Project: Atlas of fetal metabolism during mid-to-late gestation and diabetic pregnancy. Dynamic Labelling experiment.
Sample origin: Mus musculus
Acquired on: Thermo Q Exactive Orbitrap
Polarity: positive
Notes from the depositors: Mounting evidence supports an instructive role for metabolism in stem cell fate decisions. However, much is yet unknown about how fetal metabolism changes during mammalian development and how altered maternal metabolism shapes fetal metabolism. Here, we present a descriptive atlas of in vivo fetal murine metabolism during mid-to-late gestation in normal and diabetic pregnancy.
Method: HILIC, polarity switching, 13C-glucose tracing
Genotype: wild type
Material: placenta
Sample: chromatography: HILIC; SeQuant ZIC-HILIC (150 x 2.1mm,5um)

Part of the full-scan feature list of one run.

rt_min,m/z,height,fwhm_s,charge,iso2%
22.17,573.8184,4.5e3,39,-,-
22.17,160.9667,4.1e3,53,-,-
22.17,269.0041,3.8e3,122,-,-
22.17,295.9303,3.6e3,36,-,-
22.17,294.0555,3.5e3,39,-,-
22.17,152.0703,3.5e3,86,-,-
22.17,120.0808,3.5e3,36,-,-
22.17,691.7908,3.2e3,30,-,-
22.17,392.9209,3.2e3,46,-,-
22.17,472.8658,3.0e3,23,-,-
22.17,182.0844,2.8e3,39,-,-
22.17,228.0057,2.6e3,23,-,-
22.22,174.0007,7.5e4,219,-,-
22.22,196.9667,3.4e4,328,-,-
22.22,297.9594,2.8e4,341,-,-
22.22,375.9363,1.9e4,307,-,-
22.22,96.0239,1.2e4,229,-,-
22.22,196.0803,9.1e3,279,-,-
22.22,278.9405,6.8e3,216,-,-
22.22,162.0758,5.8e3,435,-,-
22.22,122.0028,4.4e3,102,-,-
22.22,259.9638,4.4e3,56,-,-
22.22,316.9495,3.8e3,39,-,-
22.22,258.9663,3.6e3,46,-,-
22.22,73.0653,3.2e3,46,-,-
22.22,293.9461,3.1e3,126,-,-
22.22,181.9384,2.4e3,33,-,-
22.28,214.0983,5.5e4,403,-,-
22.28,180.0025,1.3e4,199,-,-
22.28,234.9671,1.2e4,146,-,-
22.28,260.9424,7.3e3,142,-,-
22.28,313.9410,6.1e3,69,-,-
22.28,810.7384,5.4e3,199,-,-
22.28,242.1575,5.3e3,284,-,-
22.28,368.8942,5.1e3,206,-,-
22.28,231.1336,3.4e3,50,-,-
22.28,200.1279,3.1e3,66,-,-
22.28,455.9091,3.1e3,23,-,-
22.33,293.9335,2.3e4,159,-,-
22.33,156.9866,1.4e4,159,-,-
22.33,174.9847,1.0e4,206,-,-
22.33,312.9435,9.3e3,186,-,-
22.33,294.9300,8.1e3,62,-,-
22.33,335.9438,6.5e3,212,-,-
22.33,275.9227,5.7e3,76,-,-
22.33,254.0629,4.9e3,216,-,-
22.33,410.0170,4.2e3,73,-,-
22.33,498.8469,3.9e3,196,-,-
22.33,165.0544,3.7e3,53,-,-
22.33,234.9225,3.5e3,36,-,-
22.33,282.9245,3.2e3,73,-,-
22.33,224.1272,3.0e3,46,-,-
22.39,197.0167,5.5e4,267,-,-
22.39,212.1054,4.5e4,414,-,-
22.39,251.9776,1.5e4,216,-,-
22.39,199.9801,1.1e4,186,-,-
22.39,162.0451,6.0e3,159,-,-
22.39,454.8552,5.8e3,159,-,-
22.39,454.8712,4.9e3,149,-,-
22.39,353.9331,4.8e3,202,-,-
22.39,238.9347,4.6e3,73,-,-
22.39,215.0158,4.5e3,169,-,-
22.39,317.9332,4.4e3,146,-,-
22.39,95.0399,4.0e3,63,-,-
22.44,234.9511,8.8e3,206,-,-
22.44,572.8252,6.4e3,226,-,-
22.44,79.0241,4.1e3,60,-,-
22.44,352.9704,3.6e3,50,-,-
22.44,313.9329,3.0e3,46,-,-
22.44,165.0908,2.8e3,63,-,-
22.44,347.9651,2.8e3,43,-,-
22.49,212.0856,4.7e4,236,-,-
22.49,212.0864,4.2e4,73,-,-
22.49,250.9936,1.9e4,169,-,-
22.49,338.9070,1.5e4,213,-,-
22.49,277.9568,1.2e4,159,-,-
22.49,315.0788,6.3e3,49,-,-
22.49,290.9172,5.8e3,149,-,-
22.49,124.0505,4.0e3,325,-,-
22.49,532.8320,3.7e3,43,-,-
22.49,198.9297,3.0e3,40,-,-
22.49,153.0656,3.0e3,43,-,-
22.49,199.0960,3.0e3,33,-,-
22.49,174.0132,2.6e3,39,-,-
22.55,104.0709,9.0e4,220,-,-
22.55,198.0007,5.3e4,297,-,-
22.55,351.9365,4.9e4,276,-,-
22.55,155.9900,2.6e4,216,-,-
22.55,554.8140,9.9e3,209,-,-
22.55,216.9531,8.8e3,142,-,-
22.55,431.8898,8.2e3,69,-,-
22.55,156.9741,6.5e3,169,-,-
22.55,394.8891,5.7e3,169,-,-
22.55,175.0002,4.8e3,189,-,-
22.55,367.9103,4.8e3,73,-,-
22.55,316.9120,4.5e3,216,-,-
22.55,277.0942,4.0e3,49,-,-
22.55,154.0530,3.8e3,133,-,-
22.55,594.8062,2.9e3,43,-,-
22.55,372.9068,2.8e3,33,-,-
22.61,311.9441,6.0e4,209,-,-
22.61,352.9203,4.9e4,280,-,-
22.61,256.9830,2.7e4,273,-,-
22.61,121.0188,1.8e4,179,-,-
22.61,235.9640,8.8e3,146,-,-
22.61,139.0292,8.8e3,119,-,-
22.61,334.9600,6.4e3,159,-,-
22.61,393.9050,4.7e3,212,-,-
22.61,175.9974,3.6e3,16,-,-
22.61,258.8952,3.2e3,27,-,-
22.61,171.1202,3.1e3,112,-,-
22.66,273.9594,3.5e4,273,-,-
22.66,329.9545,7.1e3,156,-,-
22.66,471.8818,6.0e3,142,-,-
22.66,294.9176,3.8e3,73,-,-
22.66,377.9329,3.7e3,30,-,-
22.66,96.0447,3.1e3,36,-,-
22.66,97.0400,2.8e3,23,-,-
22.66,78.9562,2.8e3,20,-,-
22.71,212.1030,3.2e4,163,-,-
22.71,346.9810,8.8e3,156,-,-
22.71,99.0443,3.6e3,149,-,-
22.71,472.8662,3.1e3,23,-,-
22.77,132.0654,4.9e3,435,-,-
22.77,232.0400,4.9e3,226,-,-
22.82,280.1206,6.8e3,33,-,-
22.82,450.0093,6.0e3,236,-,-
22.88,545.9972,7.2e3,239,-,-
22.94,234.9171,2.4e4,16,-,-
22.94,168.9458,2.0e4,16,-,-
22.94,166.9747,1.9e4,27,-,-
22.94,274.9097,1.0e4,13,-,-
22.94,252.0245,8.9e3,20,-,-
22.94,212.1155,5.3e3,96,-,-
22.99,353.2060,9.4e4,17,1,-
22.99,199.1690,5.1e4,17,-,-
22.99,136.0214,5.0e4,171,-,-
22.99,283.1645,4.3e4,17,-,-
22.99,335.1954,2.8e4,17,-,-
22.99,213.0939,2.8e4,26,-,-
22.99,318.9378,2.7e4,30,-,-
22.99,406.2211,2.5e4,13,-,-
22.99,262.2372,2.5e4,13,-,-
22.99,151.0963,2.2e4,17,-,-
22.99,370.2323,1.9e4,17,-,-
22.99,421.1720,1.7e4,13,-,-
22.99,244.9320,1.7e4,27,-,-
22.99,336.1794,1.4e4,13,-,-
22.99,277.1793,1.4e4,17,-,-
22.99,143.1065,1.3e4,389,-,-
22.99,335.1565,1.0e4,23,-,-
22.99,278.9023,9.5e3,27,-,-
22.99,215.1636,9.1e3,86,-,-
22.99,227.1020,7.8e3,26,-,-
22.99,240.1702,6.7e3,40,-,-
22.99,556.8522,6.1e3,63,-,-
22.99,85.0652,5.8e3,43,-,-
22.99,126.0549,5.8e3,53,-,-
23.04,275.2575,9.5e4,13,-,-
23.04,222.1483,8.9e4,13,-,-
23.04,211.1689,8.3e4,16,-,-
23.04,193.1584,8.3e4,16,-,-
23.04,314.3043,8.0e4,13,-,-
23.04,400.2430,7.9e4,20,1,-
23.04,212.1640,7.8e4,13,-,-
23.04,318.2993,7.7e4,13,-,-
23.04,280.2628,7.2e4,13,-,-
23.04,279.1583,7.0e4,13,-,-
23.04,286.2733,6.3e4,13,-,-
23.04,278.2106,5.9e4,10,-,-
23.04,117.0699,5.9e4,16,-,-
23.04,175.1478,5.3e4,16,-,-
23.04,166.0860,5.2e4,13,-,-
23.04,203.1064,4.7e4,13,-,-
23.04,258.2423,4.7e4,13,-,-
23.04,170.1173,4.6e4,16,-,-
23.04,200.1642,4.4e4,16,-,-
23.04,177.1271,4.3e4,13,-,-
23.04,107.0705,4.3e4,17,-,-
23.04,214.1796,4.2e4,16,-,-
23.04,137.0959,4.0e4,20,-,-
23.04,340.3200,3.9e4,13,-,-
23.04,119.0856,3.9e4,20,-,-
23.04,199.1437,3.8e4,13,-,-
23.04,153.0908,3.7e4,16,-,-
23.04,217.1583,3.2e4,13,-,-
23.04,259.1685,3.2e4,13,-,-
23.04,233.1895,3.2e4,13,-,-
23.04,135.0803,3.1e4,16,-,-
23.04,107.0494,3.0e4,13,-,-
23.04,250.1775,3.0e4,13,-,-
23.04,125.0961,2.9e4,16,-,-
23.04,107.0858,2.9e4,27,-,-
23.04,111.1170,2.8e4,17,-,-
23.04,177.0543,2.8e4,13,-,-
23.04,415.2099,2.8e4,13,-,-
23.04,163.0751,2.8e4,13,-,-
23.04,195.1376,2.5e4,13,-,-
23.04,139.1115,2.4e4,106,-,-
23.04,151.1115,2.2e4,202,-,-
23.04,188.1278,2.2e4,13,-,-
23.04,219.1739,2.2e4,317,-,-
23.04,137.1323,2.1e4,297,-,-
23.04,190.0498,2.1e4,16,-,-
23.04,111.0807,2.0e4,23,-,-
23.04,195.1741,2.0e4,13,-,-
23.04,308.1847,1.9e4,13,-,-
23.04,243.1485,1.9e4,16,-,-
23.04,304.8985,1.9e4,23,-,-
23.04,248.2001,1.8e4,13,-,-
23.04,81.0704,1.8e4,40,-,-
23.04,135.1167,1.8e4,20,-,-
23.04,254.1743,1.8e4,10,-,-
23.04,297.1587,1.8e4,13,-,-
23.04,121.1012,1.8e4,23,-,-
23.04,327.0071,1.8e4,17,-,-
23.04,147.0801,1.8e4,20,-,-
23.04,183.1377,1.7e4,16,-,-
23.04,133.1010,1.7e4,20,-,-
23.04,127.1117,1.7e4,27,-,-
23.04,141.0907,1.6e4,106,-,-
23.04,255.2310,1.5e4,17,-,-
23.04,382.8756,1.5e4,23,-,-
23.04,153.1271,1.5e4,116,-,-
23.04,152.1067,1.5e4,16,-,-
23.04,227.2003,1.5e4,13,-,-
23.04,186.1487,1.5e4,16,-,-
23.04,261.1589,1.4e4,16,-,-
23.04,169.1220,1.4e4,66,-,-
23.04,329.0040,1.4e4,17,-,-
23.04,230.2472,1.4e4,16,-,-
23.04,313.1894,1.4e4,13,-,-
23.04,244.1326,1.4e4,20,-,-
23.04,223.1686,1.3e4,20,-,-
23.04,198.1486,1.3e4,13,-,-
23.04,165.1271,1.3e4,16,-,-
23.04,249.1846,1.2e4,16,-,-
23.04,147.1166,1.2e4,16,-,-
23.04,181.1219,1.2e4,30,-,-
23.04,291.1694,1.1e4,13,-,-
23.04,253.2155,1.1e4,20,-,-
23.04,105.0701,1.1e4,16,-,-
23.04,313.9824,1.0e4,63,-,-
23.04,191.1638,9.3e3,27,-,-
23.04,158.1174,9.2e3,36,-,-
23.04,322.9094,9.0e3,26,-,-
23.04,93.0702,9.0e3,30,-,-
23.04,184.1329,8.7e3,13,-,-
23.04,179.1428,8.3e3,16,-,-
23.04,113.0962,7.9e3,43,-,-
23.04,157.0857,7.5e3,47,-,-
23.04,129.0909,7.3e3,280,-,-
23.04,163.0387,6.8e3,36,-,-
23.04,83.0860,6.6e3,40,-,-
23.04,121.0648,6.5e3,23,-,-
23.04,194.1367,6.4e3,33,-,-
23.10,158.1537,9.5e4,13,1,-
23.10,282.2782,9.2e4,13,-,-
23.10,237.1955,8.9e4,16,1,-
23.10,238.1795,7.8e4,13,-,-
23.10,247.1798,7.8e4,13,-,-
23.10,91.0546,7.3e4,16,-,-
23.10,200.2006,6.7e4,13,-,-
23.10,228.2316,6.4e4,13,-,-
23.10,310.3095,6.1e4,10,-,-
23.10,194.1174,5.6e4,26,1,-
23.10,196.1693,5.5e4,13,-,-
23.10,197.1281,4.1e4,16,-,-
23.10,254.2471,3.9e4,13,-,-
23.10,154.1224,3.8e4,13,-,-
23.10,272.2577,3.7e4,13,-,-
23.10,168.1380,3.5e4,16,-,-
23.10,336.3249,3.5e4,10,-,-
23.10,224.2003,3.4e4,13,-,-
23.10,186.1850,3.3e4,13,-,-
23.10,142.1225,3.1e4,16,-,-
23.10,144.1380,3.0e4,16,-,-
23.10,222.1847,2.9e4,13,-,-
23.10,209.1646,2.9e4,13,-,-
23.10,197.1534,2.6e4,16,-,-
23.10,198.1849,2.6e4,13,-,-
23.10,220.1691,2.6e4,10,-,-
23.10,226.1796,2.5e4,16,-,-
23.10,156.1381,2.5e4,16,-,-
23.10,208.1693,2.4e4,10,-,-
23.10,112.1079,2.3e4,13,-,-
23.10,194.1537,2.2e4,13,-,-
23.10,396.9150,2.1e4,60,-,-
23.10,256.2266,1.9e4,13,-,-
23.10,209.1535,1.9e4,13,-,-
23.10,142.1588,1.8e4,13,-,-
23.10,327.0769,1.8e4,10,-,-
23.10,225.1957,1.7e4,13,-,-
23.10,178.1224,1.6e4,23,-,-
23.10,278.2470,1.5e4,13,-,-
23.10,209.0595,1.4e4,20,-,-
23.10,98.0603,1.4e4,20,-,-
23.10,112.0761,1.3e4,184,-,-
23.10,182.1174,1.3e4,16,-,-
23.10,170.1536,1.2e4,16,-,-
23.10,167.1064,1.2e4,30,-,-
23.10,169.0857,1.1e4,23,-,-
23.10,268.1034,1.1e4,29,-,-
23.10,155.1175,1.0e4,23,-,-
23.10,112.1068,9.9e3,20,-,-
23.10,251.1998,9.5e3,23,-,-
23.10,176.1067,9.4e3,13,-,-
23.10,235.1691,9.1e3,40,-,-
23.10,138.0912,8.0e3,26,-,-
23.10,207.1740,7.9e3,23,-,-
23.10,138.0660,7.6e3,53,-,-
23.10,196.1330,7.5e3,23,-,-
23.10,137.0708,6.9e3,50,-,-
23.10,438.8828,6.9e3,102,-,-
23.10,212.1270,6.7e3,50,-,-
23.10,395.9185,6.3e3,23,-,-
23.16,95.0859,8.1e4,60,-,-
23.16,172.1692,6.6e4,13,-,-
23.16,210.1850,6.6e4,16,-,-
23.16,122.0964,6.5e4,17,-,-
23.16,125.0709,2.8e4,16,-,-
23.16,249.1955,2.8e4,13,-,-
23.16,166.1224,2.3e4,16,-,-
23.16,180.1016,2.0e4,20,-,-
23.16,280.1688,2.0e4,13,-,-
23.16,169.1333,1.7e4,20,-,-
23.16,366.3720,1.6e4,10,-,-
23.16,227.2111,1.6e4,20,-,-
23.16,113.1092,1.4e4,20,-,-
23.16,151.0864,1.3e4,23,-,-
23.16,191.1790,1.1e4,16,-,-
23.16,165.1020,8.9e3,20,-,-
23.16,195.1126,7.6e3,29,-,-
23.21,295.0696,9.9e4,13,-,-
23.21,195.1853,1.3e4,13,-,-
23.21,103.9558,1.1e4,30,-,-
23.27,125.1073,6.4e4,23,-,-
23.27,181.1696,2.4e4,13,-,-
23.27,167.1541,1.4e4,13,-,-
23.27,158.0962,9.8e3,20,-,-
23.27,153.1384,9.0e3,20,-,-
23.32,246.2421,8.9e4,13,1,-
23.32,274.2732,4.2e4,16,-,-
23.32,313.3203,1.9e4,26,-,-
23.32,369.3828,1.7e4,26,-,-
23.32,341.3515,1.6e4,26,-,-
23.32,205.1331,1.1e4,13,-,-
23.32,685.4340,1.1e4,20,1,-
23.32,144.0806,8.0e3,13,-,-
23.32,708.5090,7.8e3,20,-,-
23.32,662.4983,6.8e3,20,-,-
23.32,105.9540,6.4e3,16,-,-
23.38,218.2110,4.0e4,20,-,-
23.38,121.9661,2.6e4,33,-,-
23.38,123.9643,1.2e4,30,-,-
23.38,285.2892,1.1e4,26,-,-
23.38,73.7163,9.3e3,16,-,-
23.38,766.5146,8.5e3,13,-,-
23.38,833.5565,5.5e3,13,-,-
23.38,148.0602,5.4e3,83,-,-
23.38,97.0764,5.2e3,30,-,-
23.38,295.9719,5.0e3,137,-,-
23.38,115.9641,4.5e3,100,-,-
23.38,130.0651,3.1e3,13,-,-
23.43,391.9594,1.4e4,147,-,-
23.43,512.5023,5.1e3,23,-,-
23.43,159.0762,3.1e3,40,-,-
23.49,387.1607,3.9e3,47,-,-
23.49,258.2785,2.8e3,30,-,-
23.54,647.4569,8.0e3,33,1,-
23.54,149.0959,2.6e3,94,-,-
23.60,131.0814,2.8e3,43,-,-
23.65,313.2839,9.1e3,30,-,-
23.65,207.1852,8.3e3,20,-,-
23.65,154.0529,6.8e3,67,-,-
23.65,147.0762,3.1e3,60,-,-
23.65,591.9205,3.1e3,67,-,-
23.71,182.0479,3.2e3,40,-,-
23.71,596.8758,3.0e3,74,-,-
23.71,130.0320,2.6e3,141,-,-
23.71,388.2106,2.4e3,43,-,-
23.76,446.9992,6.5e3,60,-,-
23.76,206.0666,3.0e3,178,-,-
23.76,165.9907,3.0e3,97,-,-
23.76,153.0656,2.7e3,23,-,-
23.76,85.0652,2.6e3,27,-,-
23.76,224.0914,2.6e3,17,-,-
23.76,284.1962,2.4e3,30,-,-
23.76,163.0387,2.4e3,43,-,-
23.82,513.9436,4.9e3,164,-,-
23.82,540.5336,4.0e3,23,-,-
23.82,405.1708,2.9e3,30,-,-
23.82,178.0351,2.4e3,17,-,-
23.88,413.0119,3.6e4,57,1,74
23.88,112.1080,2.8e4,23,-,-
23.88,193.0017,6.1e3,144,-,-
23.88,448.9993,5.0e3,57,-,-
23.88,299.3049,4.6e3,97,-,-
23.88,207.0172,3.3e3,138,-,-
23.88,328.2947,3.1e3,50,-,-
